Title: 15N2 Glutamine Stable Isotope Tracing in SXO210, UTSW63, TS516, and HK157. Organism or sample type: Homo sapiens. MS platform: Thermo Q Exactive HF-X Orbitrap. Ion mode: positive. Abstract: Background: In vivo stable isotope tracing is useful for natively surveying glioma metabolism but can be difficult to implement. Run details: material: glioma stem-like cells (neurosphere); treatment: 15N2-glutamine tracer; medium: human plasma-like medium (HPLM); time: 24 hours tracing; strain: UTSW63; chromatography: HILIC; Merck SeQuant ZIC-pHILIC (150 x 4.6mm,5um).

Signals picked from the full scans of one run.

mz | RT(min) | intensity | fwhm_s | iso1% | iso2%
683.061 | 8.46 | 6.4e4 | 6 | - | -
382.875 | 8.46 | 6.1e4 | 20 | - | -
335.036 | 8.46 | 5.6e4 | 11 | - | -
328.080 | 8.46 | 3.7e4 | 12 | - | -
727.026 | 8.46 | 2.9e4 | 6 | - | -
370.997 | 8.46 | 2.5e4 | 12 | - | -
194.997 | 8.46 | 2.5e4 | 21 | - | -
380.839 | 8.46 | 2.1e4 | 7 | - | -
375.007 | 8.48 | 3.0e5 | 9 | 10 | -
372.070 | 8.48 | 1.9e5 | 11 | 15 | -
315.066 | 8.48 | 1.5e5 | 11 | 19 | -
159.087 | 8.48 | 9.6e4 | 7 | - | -
338.883 | 8.48 | 8.8e4 | 18 | - | -
322.909 | 8.48 | 8.5e4 | 16 | - | -
104.127 | 8.48 | 7.8e4 | 19 | - | -
349.006 | 8.48 | 7.6e4 | 8 | - | -
412.963 | 8.48 | 7.2e4 | 9 | - | -
287.054 | 8.48 | 5.5e4 | 11 | - | -
305.017 | 8.48 | 5.2e4 | 11 | - | -
199.998 | 8.48 | 3.9e4 | 18 | - | -
428.936 | 8.48 | 3.2e4 | 7 | - | -
294.876 | 8.48 | 3.2e4 | 18 | - | -
390.081 | 8.48 | 3.0e4 | 11 | - | -
396.841 | 8.48 | 2.9e4 | 20 | - | -
380.867 | 8.48 | 2.7e4 | 12 | - | -
298.100 | 8.48 | 2.6e4 | 7 | - | -
303.902 | 8.48 | 2.6e4 | 25 | - | -
432.085 | 8.48 | 2.3e4 | 8 | - | -
156.113 | 8.48 | 2.3e4 | 27 | - | -
160.901 | 8.50 | 2.6e5 | 27 | - | -
304.898 | 8.50 | 1.0e5 | 18 | 23 | -
104.108 | 8.50 | 8.8e4 | 20 | - | -
320.872 | 8.50 | 6.6e4 | 19 | - | -
396.989 | 8.50 | 6.6e4 | 11 | - | -
337.048 | 8.50 | 5.7e4 | 9 | - | -
246.155 | 8.50 | 5.2e4 | 12 | - | -
406.955 | 8.50 | 5.0e4 | 11 | - | -
82.945 | 8.50 | 4.9e4 | 18 | - | -
260.906 | 8.50 | 4.7e4 | 11 | - | -
239.063 | 8.50 | 4.7e4 | 8 | - | -
177.951 | 8.50 | 4.3e4 | 13 | - | -
184.919 | 8.50 | 3.4e4 | 28 | - | -
254.979 | 8.50 | 3.2e4 | 26 | - | -
337.886 | 8.50 | 3.0e4 | 21 | - | -
195.961 | 8.50 | 2.9e4 | 27 | - | -
341.016 | 8.50 | 2.9e4 | 18 | - | -
255.037 | 8.50 | 2.8e4 | 9 | - | -
371.036 | 8.50 | 2.4e4 | 6 | - | -
217.081 | 8.51 | 7.9e4 | 11 | - | -
244.932 | 8.51 | 4.9e4 | 25 | - | -
278.902 | 8.51 | 3.5e4 | 26 | - | -
262.150 | 8.51 | 3.2e4 | 13 | - | -
452.878 | 8.51 | 2.6e4 | 14 | - | -
386.152 | 8.51 | 2.4e4 | 7 | - | -
126.970 | 8.53 | 8.3e4 | 69 | - | -
346.019 | 8.53 | 7.4e4 | 13 | - | -
114.892 | 8.53 | 3.6e4 | 16 | - | -
276.995 | 8.53 | 3.5e4 | 7 | - | -
534.872 | 8.53 | 2.9e4 | 20 | - | -
442.856 | 8.53 | 2.8e4 | 16 | - | -
321.913 | 8.53 | 2.5e4 | 18 | - | -
189.086 | 8.53 | 2.3e4 | 12 | - | -
142.033 | 8.53 | 2.2e4 | 9 | - | -
214.983 | 8.55 | 3.2e4 | 27 | - | -
228.026 | 8.57 | 1.2e5 | 6 | - | -
190.070 | 8.57 | 1.1e5 | 8 | - | -
375.936 | 8.57 | 3.4e4 | 28 | - | -
516.026 | 8.57 | 3.2e4 | 9 | - | -
210.997 | 8.57 | 3.2e4 | 16 | - | -
234.034 | 8.57 | 2.6e4 | 6 | - | -
134.117 | 8.57 | 2.5e4 | 29 | - | -
157.169 | 8.57 | 2.2e4 | 14 | - | -
212.052 | 8.59 | 2.3e5 | 8 | - | -
494.043 | 8.59 | 8.0e4 | 8 | - | -
217.937 | 8.59 | 7.0e4 | 13 | - | -
89.107 | 8.59 | 3.8e4 | 21 | - | -
363.969 | 8.59 | 3.7e4 | 9 | - | -
383.914 | 8.59 | 3.0e4 | 9 | - | -
324.044 | 8.59 | 2.3e4 | 6 | - | -
158.012 | 8.59 | 2.3e4 | 20 | - | -
104.111 | 8.59 | 2.1e4 | 21 | - | -
94.065 | 8.59 | 2.1e4 | 9 | - | -
179.982 | 8.61 | 3.0e5 | 9 | - | -
241.985 | 8.61 | 1.3e5 | 11 | - | -
220.003 | 8.61 | 1.0e5 | 9 | - | -
239.919 | 8.61 | 7.7e4 | 12 | - | -
305.026 | 8.61 | 7.6e4 | 9 | - | -
472.062 | 8.61 | 7.5e4 | 13 | - | -
345.958 | 8.61 | 6.2e4 | 12 | - | -
364.993 | 8.61 | 5.9e4 | 9 | - | -
364.963 | 8.61 | 5.8e4 | 8 | - | -
379.942 | 8.61 | 5.2e4 | 11 | - | -
257.958 | 8.61 | 4.0e4 | 14 | - | -
367.940 | 8.61 | 2.8e4 | 13 | - | -
361.932 | 8.61 | 2.6e4 | 9 | - | -
271.102 | 8.61 | 2.5e4 | 6 | - | -
445.917 | 8.61 | 2.3e4 | 6 | - | -
283.044 | 8.63 | 9.7e4 | 7 | - | -
327.008 | 8.63 | 7.7e4 | 9 | - | -
263.967 | 8.63 | 7.3e4 | 12 | - | -
277.138 | 8.63 | 7.1e4 | 8 | - | -
348.990 | 8.63 | 6.5e4 | 9 | - | -
205.034 | 8.63 | 6.0e4 | 9 | - | -
490.948 | 8.63 | 5.0e4 | 5 | - | -
468.966 | 8.63 | 4.6e4 | 7 | - | -
342.982 | 8.63 | 3.3e4 | 7 | - | -
203.962 | 8.63 | 2.5e4 | 11 | - | -
402.948 | 8.63 | 2.3e4 | 6 | - | -
499.057 | 8.63 | 2.3e4 | 6 | - | -
207.971 | 8.65 | 1.7e5 | 12 | - | -
223.945 | 8.65 | 1.6e5 | 13 | - | -
120.966 | 8.65 | 1.0e5 | 12 | - | -
279.940 | 8.65 | 5.8e4 | 14 | - | -
343.011 | 8.65 | 4.2e4 | 8 | - | -
386.974 | 8.65 | 3.2e4 | 6 | - | -
339.948 | 8.65 | 3.0e4 | 12 | - | -
263.938 | 8.65 | 2.7e4 | 9 | - | -
467.942 | 8.65 | 2.6e4 | 7 | - | -
268.103 | 8.65 | 2.5e4 | 8 | - | -
122.073 | 8.65 | 2.5e4 | 27 | - | -
138.066 | 8.65 | 2.3e4 | 13 | - | -
142.029 | 8.67 | 4.9e4 | 7 | - | -
124.937 | 8.67 | 3.1e4 | 9 | - | -
142.035 | 8.67 | 2.5e4 | 8 | - | -
94.045 | 8.69 | 5.3e4 | 33 | - | -
302.018 | 8.69 | 5.1e4 | 8 | - | -
405.945 | 8.69 | 4.0e4 | 12 | - | -
509.007 | 8.69 | 3.3e4 | 9 | - | -
389.971 | 8.69 | 3.2e4 | 10 | - | -
422.958 | 8.69 | 3.1e4 | 7 | - | -
487.026 | 8.69 | 3.1e4 | 6 | - | -
255.063 | 8.69 | 2.7e4 | 6 | - | -
239.068 | 8.69 | 2.4e4 | 9 | - | -
423.935 | 8.69 | 2.3e4 | 12 | - | -
452.014 | 8.69 | 2.2e4 | 7 | - | -
250.093 | 8.71 | 2.4e5 | 19 | - | -
367.990 | 8.71 | 7.1e4 | 13 | - | -
383.963 | 8.71 | 4.8e4 | 10 | - | -
539.993 | 8.71 | 3.8e4 | 7 | - | -
218.124 | 8.71 | 3.7e4 | 7 | - | -
93.021 | 8.71 | 3.2e4 | 13 | - | -
404.024 | 8.71 | 3.1e4 | 9 | - | -
324.000 | 8.71 | 3.0e4 | 6 | - | -
344.981 | 8.71 | 2.9e4 | 10 | - | -
123.079 | 8.71 | 2.5e4 | 13 | - | -
445.134 | 8.71 | 2.2e4 | 7 | - | -
496.029 | 8.73 | 7.8e4 | 7 | - | -
502.037 | 8.73 | 6.7e4 | 9 | - | -
219.026 | 8.73 | 6.1e4 | 7 | - | -
112.112 | 8.73 | 3.7e4 | 36 | - | -
253.043 | 8.73 | 3.4e4 | 21 | - | -
251.030 | 8.73 | 2.7e4 | 5 | - | -
96.927 | 8.73 | 2.7e4 | 23 | - | -
122.087 | 8.73 | 2.3e4 | 29 | - | -
361.018 | 8.75 | 2.9e5 | 9 | 12 | -
480.055 | 8.75 | 1.8e5 | 10 | - | -
458.073 | 8.75 | 1.7e5 | 10 | - | -
541.080 | 8.75 | 8.8e4 | 7 | - | -
616.974 | 8.75 | 6.4e4 | 8 | - | -
518.011 | 8.75 | 5.2e4 | 8 | - | -
672.941 | 8.75 | 5.2e4 | 8 | - | -
656.967 | 8.75 | 5.0e4 | 7 | - | -
269.098 | 8.75 | 4.7e4 | 12 | - | -
276.118 | 8.75 | 4.3e4 | 7 | - | -
650.127 | 8.75 | 4.1e4 | 6 | - | -
406.983 | 8.75 | 3.8e4 | 5 | - | -
416.984 | 8.75 | 3.7e4 | 5 | - | -
122.077 | 8.75 | 3.5e4 | 26 | - | -
100.039 | 8.75 | 2.9e4 | 25 | - | -
179.987 | 8.75 | 2.8e4 | 28 | - | -
344.013 | 8.75 | 2.7e4 | 9 | - | -
322.999 | 8.75 | 2.7e4 | 6 | - | -
347.049 | 8.75 | 2.7e4 | 13 | - | -
277.061 | 8.75 | 2.3e4 | 10 | - | -
338.340 | 8.75 | 2.1e4 | 8 | - | -
655.083 | 8.77 | 1.1e5 | 6 | - | -
232.060 | 8.77 | 6.6e4 | 21 | - | -
298.095 | 8.77 | 6.3e4 | 22 | - | -
380.063 | 8.77 | 4.4e4 | 9 | - | -
320.088 | 8.77 | 4.4e4 | 7 | - | -
263.060 | 8.77 | 4.3e4 | 7 | - | -
243.037 | 8.77 | 4.2e4 | 21 | - | -
307.025 | 8.77 | 3.2e4 | 20 | - | -
173.020 | 8.77 | 3.1e4 | 5 | - | -
118.065 | 8.77 | 2.9e4 | 21 | - | -
248.034 | 8.79 | 1.3e5 | 26 | - | -
122.083 | 8.79 | 9.0e4 | 9 | - | -
227.063 | 8.79 | 8.1e4 | 22 | - | -
633.102 | 8.79 | 5.9e4 | 6 | - | -
122.078 | 8.79 | 5.7e4 | 13 | - | -
235.079 | 8.79 | 4.7e4 | 19 | - | -
90.074 | 8.79 | 4.0e4 | 47 | - | -
671.057 | 8.79 | 3.9e4 | 5 | - | -
220.018 | 8.81 | 2.5e5 | 7 | - | -
235.992 | 8.81 | 1.7e5 | 7 | - | -
224.832 | 8.81 | 1.1e5 | 17 | - | -
257.974 | 8.81 | 7.9e4 | 7 | - | -
242.000 | 8.81 | 7.6e4 | 7 | - | -
176.091 | 8.81 | 6.1e4 | 15 | - | -
251.966 | 8.81 | 5.1e4 | 6 | - | -
